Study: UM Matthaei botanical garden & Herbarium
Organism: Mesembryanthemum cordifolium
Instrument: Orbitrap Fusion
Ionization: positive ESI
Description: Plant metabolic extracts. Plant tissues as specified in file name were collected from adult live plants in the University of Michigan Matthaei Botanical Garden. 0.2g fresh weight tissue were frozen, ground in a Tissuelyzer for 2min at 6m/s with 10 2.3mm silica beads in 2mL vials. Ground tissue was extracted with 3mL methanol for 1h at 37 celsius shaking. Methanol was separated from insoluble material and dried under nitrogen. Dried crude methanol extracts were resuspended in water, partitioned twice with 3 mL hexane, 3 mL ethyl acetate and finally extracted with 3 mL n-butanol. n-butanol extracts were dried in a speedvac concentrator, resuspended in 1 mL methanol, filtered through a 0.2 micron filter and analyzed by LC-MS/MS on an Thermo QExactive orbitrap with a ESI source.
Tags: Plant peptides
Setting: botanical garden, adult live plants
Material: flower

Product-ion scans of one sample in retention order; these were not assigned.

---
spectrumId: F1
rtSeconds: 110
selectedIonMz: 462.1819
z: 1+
moz: [56.0502, 74.0606, 102.0552, 120.0656]
RelativeIntensity: [37, 154, 107, 1000]

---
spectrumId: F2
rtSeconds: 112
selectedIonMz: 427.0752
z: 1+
moz: [219.0178, 243.0169, 261.0276, 265.0232, 273.0276, 279.0382, 291.0393, 321.0477, 337.4146, 427.0754]
RelativeIntensity: [138, 188, 1000, 113, 112, 525, 215, 288, 89, 167]

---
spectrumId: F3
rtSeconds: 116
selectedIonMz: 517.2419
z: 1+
moz: [118.9594, 140.0704, 152.0566, 153.0401, 184.8200, 232.1330, 233.1367, 234.1485, 248.1646, 284.0989]
RelativeIntensity: [29, 30, 501, 46, 33, 219, 50, 1000, 103, 45]
